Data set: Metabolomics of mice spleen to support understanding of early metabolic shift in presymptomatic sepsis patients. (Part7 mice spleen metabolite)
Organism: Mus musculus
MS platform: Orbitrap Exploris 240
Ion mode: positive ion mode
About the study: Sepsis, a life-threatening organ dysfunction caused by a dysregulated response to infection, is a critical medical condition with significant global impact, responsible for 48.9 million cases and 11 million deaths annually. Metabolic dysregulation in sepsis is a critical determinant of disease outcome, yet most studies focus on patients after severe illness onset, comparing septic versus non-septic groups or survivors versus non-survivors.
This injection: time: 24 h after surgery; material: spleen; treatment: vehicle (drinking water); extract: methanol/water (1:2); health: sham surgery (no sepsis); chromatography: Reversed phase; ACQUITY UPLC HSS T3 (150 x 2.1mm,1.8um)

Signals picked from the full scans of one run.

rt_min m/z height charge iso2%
1.09 158.922 6.8e5 - -
1.09 272.101 3.8e5 - -
1.09 336.949 2.7e5 - -
1.10 204.134 1.3e6 - -
1.10 234.145 1.0e6 1 -
1.10 179.982 9.9e5 - -
1.10 84.081 9.4e5 1 -
1.10 298.993 8.4e5 - -
1.10 164.008 7.9e5 - -
1.10 283.019 4.1e5 - -
1.10 129.102 4.0e5 - -
1.11 76.039 1.9e6 - -
1.11 261.156 1.3e6 - -
1.11 161.128 1.1e6 - -
1.11 243.026 7.2e5 - -
1.11 261.037 4.2e5 - -
1.11 109.028 3.8e5 - -
1.11 98.984 2.7e5 - -
1.12 198.097 2.0e6 - -
1.12 163.978 1.6e6 - -
1.12 148.004 1.5e6 - -
1.12 170.092 7.1e5 - -
1.12 111.075 4.4e5 - -
1.12 157.074 3.6e5 - -
1.13 88.039 2.6e6 - -
1.13 116.034 1.6e6 - -
1.13 376.051 1.0e6 - -
1.13 74.024 7.9e5 - -
1.13 87.055 7.6e5 - -
1.13 196.968 5.7e5 - -
1.13 127.021 3.5e5 - -
1.13 304.956 3.4e5 - -
1.13 331.070 3.3e5 - -
1.13 429.970 2.9e5 - -
1.15 262.140 2.4e6 1 -
1.15 86.096 2.3e6 - -
1.15 113.000 1.8e6 - -
1.15 206.055 1.1e6 - -
1.15 125.000 9.2e5 - -
1.15 193.082 8.7e5 - -
1.15 309.088 4.1e5 - -
1.16 220.093 1.9e6 1 -
1.16 198.053 6.9e5 - -
1.16 262.176 5.7e5 - -
1.16 272.089 4.6e5 - -
1.16 399.129 4.3e5 - -
1.16 110.027 4.0e5 - -
1.16 401.216 3.8e5 - -
1.16 283.998 3.6e5 - -
1.17 163.071 1.2e6 - -
1.17 189.980 3.5e5 - -
1.17 198.043 2.8e5 - -
1.18 262.151 1.8e6 - -
1.18 148.080 9.1e5 - -
1.18 258.144 3.9e5 - -
1.18 203.066 3.4e5 - -
1.19 257.125 2.1e6 - -
1.19 250.122 1.8e6 - -
1.19 203.223 1.6e6 - -
1.19 289.162 5.2e5 - -
1.19 248.088 4.1e5 - -
1.20 120.102 1.5e6 - -
1.20 116.071 1.3e6 - -
1.20 221.077 1.1e6 - -
1.20 247.058 1.1e6 - -
1.20 176.116 8.1e5 - -
1.20 358.185 7.7e5 - -
1.20 204.098 6.8e5 - -
1.20 159.076 4.9e5 - -
1.20 157.108 4.8e5 - -
1.21 280.092 2.4e6 1 -
1.21 192.123 1.9e6 - -
1.21 158.092 1.1e6 - -
1.21 191.066 8.3e5 - -
1.21 533.258 5.7e5 - -
1.21 441.176 5.3e5 - -
1.21 76.076 3.1e5 - -
1.22 157.170 2.5e6 1 -
1.22 102.055 2.0e6 - -
1.22 202.078 1.9e6 1 -
1.22 84.044 1.7e6 - -
1.22 283.110 1.3e6 - -
1.22 198.124 8.3e5 - -
1.22 203.086 7.5e5 - -
1.22 247.985 7.2e5 - -
1.22 153.092 4.7e5 - -
1.22 349.032 3.8e5 - -
1.22 358.035 3.2e5 - -
1.22 140.143 2.6e5 - -
1.23 198.097 9.4e5 - -
1.23 104.071 8.2e5 - -
1.23 332.193 4.9e5 - -
1.24 207.098 1.9e6 - -
1.24 234.108 1.8e6 1 -
1.24 160.097 7.2e5 - -
1.24 262.176 6.8e5 - -
1.25 161.128 2.5e6 1 -
1.25 144.102 1.4e6 - -
1.25 290.146 6.5e5 - -
1.25 89.964 5.0e5 - -
1.27 249.072 9.2e5 - -
1.27 285.119 4.5e5 - -
1.27 243.183 3.9e5 - -
1.28 289.162 1.3e6 - -
1.28 105.104 1.2e6 - -
1.28 205.082 9.6e5 - -
1.28 203.053 7.0e5 - -
1.28 207.207 6.2e5 - -
1.28 180.087 4.9e5 - -
1.28 244.093 3.7e5 - -
1.28 85.028 2.7e5 - -
1.28 310.113 2.6e5 - -
1.29 235.165 1.6e6 - -
1.29 303.178 6.6e5 - -
1.29 217.082 6.6e5 - -
1.29 219.027 5.3e5 - -
1.30 166.053 4.8e5 - -
1.30 176.103 3.9e5 - -
1.30 189.087 3.6e5 - -
1.31 363.235 1.1e6 - -
1.31 244.166 5.4e5 - -
1.32 204.098 1.0e6 1 -
1.32 186.087 8.4e5 - -
1.32 262.103 7.9e5 1 -
1.32 187.071 7.0e5 - -
1.32 173.042 6.8e5 - -
1.32 247.153 3.7e5 - -
1.32 168.087 3.6e5 - -
1.32 318.202 2.7e5 - -
1.33 147.076 2.5e6 1 -
1.33 204.087 1.9e6 1 -
1.33 186.076 8.5e5 - -
1.33 244.079 8.5e5 - -
1.33 222.097 8.2e5 - -
1.33 260.053 7.7e5 - -
1.33 168.066 3.0e5 - -
1.33 208.652 2.6e5 - -
1.34 184.073 1.9e6 - -
1.34 201.087 1.0e6 - -
1.34 235.092 8.7e5 - -
1.34 159.076 8.4e5 - -
1.34 240.095 5.4e5 - -
1.34 256.069 4.4e5 - -
1.34 138.055 3.6e5 - -
1.34 199.069 2.7e5 - -
1.35 110.071 1.0e6 - -
1.35 370.074 7.4e5 - -
1.37 276.167 2.4e6 1 -
1.37 87.044 1.8e6 - -
1.37 86.060 9.1e5 - -
1.37 115.037 4.9e5 - -
1.38 290.146 8.9e5 - -
1.38 192.980 5.3e5 - -
1.39 191.102 9.9e5 - -
1.39 69.137 8.6e5 - -
1.39 172.166 7.6e5 - -
1.39 173.092 5.2e5 - -
1.39 111.148 4.7e5 - -
1.40 202.078 2.2e6 - -
1.40 275.135 1.8e6 - -
1.40 102.091 1.6e6 - -
1.40 117.959 1.6e6 - -
1.40 69.045 1.5e6 1 -
1.40 332.274 1.2e6 - -
1.40 85.028 1.1e6 - -
1.40 163.110 8.0e5 - -
1.40 203.086 6.4e5 - -
1.40 88.076 4.0e5 - -
1.40 257.124 3.2e5 - -
1.41 263.087 1.0e6 - -
1.41 245.077 9.5e5 - -
1.42 247.042 7.3e5 - -
1.42 263.016 3.5e5 - -
1.43 289.187 1.6e6 - -
1.43 177.087 9.9e5 - -
1.43 89.964 5.0e5 - -
1.43 237.054 3.4e5 - -
1.43 390.210 2.9e5 - -
1.43 224.076 2.6e5 - -
1.44 391.182 8.8e5 1 -
1.44 347.192 2.8e5 - -
1.45 278.128 1.5e6 1 -
1.45 205.082 1.5e6 1 -
1.45 221.113 1.1e6 - -
1.45 382.182 7.1e5 1 -
1.45 183.074 4.1e5 - -
1.45 230.113 3.0e5 - -
1.47 337.161 1.5e6 1 -
1.47 222.097 8.9e5 1 -
1.47 215.995 5.6e5 - -
1.47 73.969 4.0e5 - -
1.47 276.155 3.2e5 - -
1.47 162.076 2.7e5 - -
1.48 244.079 5.8e5 1 -
1.48 276.119 3.8e5 - -
1.49 137.071 1.1e6 1 -
1.49 204.087 1.1e6 1 -
1.50 186.076 5.6e5 1 -
1.50 173.042 3.5e5 - -
1.51 138.055 9.5e5 1 -
1.51 247.042 4.0e5 - -
1.51 189.039 3.0e5 - -
1.51 176.128 2.7e5 - -
1.54 224.113 9.5e5 1 -
1.54 206.102 2.7e5 - -
1.55 187.071 1.4e6 1 -
1.55 102.055 1.4e6 1 -
1.55 144.102 1.1e6 - -
1.55 205.082 1.1e6 - -
1.55 133.074 7.7e5 - -
1.55 272.172 6.7e5 - -
1.55 235.092 5.8e5 - -
1.55 162.956 5.6e5 - -
1.55 262.103 5.5e5 - -
1.55 129.102 4.9e5 - -
1.55 194.048 4.8e5 - -
1.55 377.203 4.6e5 - -
1.55 134.027 4.4e5 - -
1.55 130.086 4.3e5 - -
1.55 87.055 4.3e5 - -
1.55 221.113 3.7e5 - -
1.55 428.176 3.7e5 - -
1.55 130.050 3.7e5 - -
1.55 278.128 3.6e5 - -
1.55 172.108 3.4e5 - -
1.55 333.188 3.3e5 - -
1.55 201.632 3.1e5 - -
1.55 228.170 2.9e5 - -
1.55 245.077 2.8e5 - -
1.55 190.132 2.6e5 - -
1.56 276.119 2.6e6 - -
1.56 148.060 2.4e6 - -
1.56 231.097 2.4e6 1 -
1.56 203.103 2.3e6 1 -
1.56 244.165 2.0e6 - -
1.56 276.192 1.4e6 - -
1.56 200.103 1.3e6 1 -
1.56 227.114 1.2e6 - -
1.56 250.085 5.3e5 - -
1.56 173.092 4.2e5 - -
1.56 74.060 3.7e5 - -
1.56 80.049 3.5e5 - -
1.56 248.124 3.2e5 - -
1.56 143.082 2.8e5 - -
1.56 179.048 2.8e5 - -
1.56 88.039 2.6e5 - -
1.57 244.129 8.7e5 1 -
1.57 156.077 5.5e5 - -
1.57 237.135 5.5e5 1 -
1.58 117.959 1.3e6 - -
1.58 215.016 7.3e5 - -
1.58 193.064 5.4e5 - -
1.58 260.197 4.6e5 - -
1.58 74.096 2.8e5 - -
1.59 126.022 3.2e5 - -
1.59 168.032 2.6e5 - -
1.61 186.106 9.7e5 1 -
1.61 283.169 4.2e5 2 -
1.61 232.092 4.2e5 - -
1.62 277.103 2.0e6 1 -
1.62 259.092 1.5e6 1 -
1.63 84.044 8.9e5 1 -
1.66 217.118 1.1e6 1 -
1.66 116.071 4.6e5 - -
1.67 288.228 1.3e6 1 -
1.67 217.068 2.7e5 - -
1.67 535.236 2.6e5 1 -
1.68 89.964 5.8e5 - -
1.69 275.171 4.4e5 1 -
1.71 74.096 1.1e6 1 -
1.71 260.172 1.1e6 1 -
1.71 80.049 5.0e5 - -
1.71 194.048 2.8e5 - -
1.74 117.959 1.4e6 - -
1.74 127.073 4.0e5 - -
1.75 204.147 4.6e5 - -
1.77 302.067 4.1e5 - -
1.77 201.645 2.9e5 - -
1.78 169.058 3.5e5 - -
1.79 147.076 2.2e6 1 -
1.79 90.055 1.3e6 1 -
1.79 173.092 5.1e5 1 4
1.79 89.964 4.5e5 - -
1.79 133.061 3.1e5 - -
1.80 72.080 1.6e6 - -
1.80 250.809 5.1e5 3 -
1.80 414.144 3.0e5 - -
1.81 402.669 5.3e5 2 -
1.81 399.144 4.3e5 - -
1.82 253.129 2.0e6 1 -
1.82 235.119 3.2e5 - -
1.83 80.049 1.9e6 - -
1.83 290.182 1.8e6 1 -
1.83 347.199 1.0e6 2 -
1.83 218.011 7.7e5 1 10
1.83 405.156 5.1e5 - -
1.83 289.085 5.0e5 - -
1.83 406.163 4.3e5 - -
1.83 255.098 2.8e5 1 -
1.84 431.236 1.2e6 1 -
1.84 204.098 1.1e6 1 -
1.84 187.071 8.5e5 1 -
1.84 226.080 2.9e5 - -
1.84 348.085 2.7e5 - -
1.86 317.193 1.5e6 1 -
1.86 231.145 8.4e5 2 -
1.86 159.076 8.2e5 1 -
1.86 199.069 7.7e5 - -
1.86 90.055 7.6e5 - -
1.86 145.061 3.5e5 - -
1.87 287.117 6.6e5 1 -
1.88 80.049 1.9e6 1 -
1.88 222.112 1.1e6 1 4
1.88 289.187 9.1e5 1 -
1.88 122.071 4.4e5 - -
1.88 374.215 2.6e5 - -
1.89 245.113 1.0e6 1 -
1.89 189.087 8.1e5 - -
1.89 255.145 6.7e5 1 -
1.89 256.275 3.6e5 - -
1.89 120.066 3.4e5 - -
1.90 214.640 1.1e6 2 -
1.90 417.198 8.2e5 1 -
1.90 74.060 7.4e5 - -
1.90 180.069 5.2e5 1 -
1.90 185.128 4.4e5 - -
1.90 262.122 2.9e5 - -
1.90 305.043 2.9e5 - -
1.91 130.050 7.8e5 - -
1.91 369.250 3.1e5 1 -
1.92 284.135 6.8e5 - -
1.92 73.969 3.0e5 - -
1.93 84.044 1.1e6 1 -
1.93 132.958 2.7e5 - -
1.93 333.213 2.6e5 1 -
1.96 246.181 2.1e6 1 -
1.96 173.092 1.2e6 1 -
1.96 251.671 4.0e5 2 -
1.97 234.108 2.3e6 1 -
1.97 212.113 1.3e6 1 -
1.97 276.166 7.8e5 1 -
1.97 217.082 4.1e5 1 -
1.97 73.969 2.9e5 - -
1.98 217.068 2.0e6 1 -
1.98 117.959 1.3e6 - -
1.98 145.050 7.7e5 - -
1.98 260.172 5.0e5 - -
1.98 205.082 5.0e5 - -
1.98 203.103 4.5e5 1 55
1.98 180.087 3.3e5 - -
1.98 167.091 2.7e5 1 -
1.99 85.028 3.9e5 - -
1.99 163.060 3.5e5 - -
1.99 195.086 2.7e5 - -
2.01 272.172 1.2e6 1 -
2.01 235.092 3.6e5 - -
2.02 256.090 5.9e5 1 -
2.02 145.061 3.9e5 - -
2.03 89.964 5.0e5 - -
2.05 317.193 3.6e5 1 -
2.07 84.044 1.3e6 1 -
2.07 251.070 8.3e5 1 -
2.07 102.055 6.8e5 1 -
2.08 262.176 2.7e5 1 -
2.09 391.182 3.1e5 1 -
2.10 190.964 7.4e5 1 5
2.13 264.101 7.3e5 1 -
2.15 73.969 3.0e5 - -
2.16 101.060 1.5e6 1 -
2.16 147.076 3.4e5 1 -
2.16 176.984 2.7e5 - -
2.17 230.113 6.5e5 - -
2.18 117.959 1.5e6 1 -
2.18 189.123 1.3e6 1 -
2.18 348.151 4.6e5 1 -
2.21 201.123 7.4e5 1 -
2.21 72.081 5.2e5 - -
2.21 120.065 2.8e5 - -
2.24 112.051 8.7e5 1 -
2.25 308.064 2.8e5 1 -
2.27 457.169 2.8e5 1 10
2.28 89.964 6.5e5 - -
2.34 353.029 5.1e5 1 20
2.34 249.983 4.7e5 1 10
2.34 102.055 3.5e5 1 -
2.34 352.021 2.8e5 - -
2.34 461.225 2.7e5 1 -
2.35 278.153 6.4e5 1 4
2.39 231.116 3.8e5 2 -
2.40 237.090 3.9e5 1 -
2.42 274.187 1.3e6 1 -
2.43 117.959 1.6e6 - -
2.43 118.086 9.1e5 - -
2.43 69.045 3.7e5 - -
2.44 289.187 1.7e6 1 -
2.44 73.969 3.9e5 - -
2.44 260.161 2.6e5 - -
2.45 303.177 5.9e5 - -
2.46 145.049 1.4e6 1 -
2.46 85.028 1.2e6 1 -
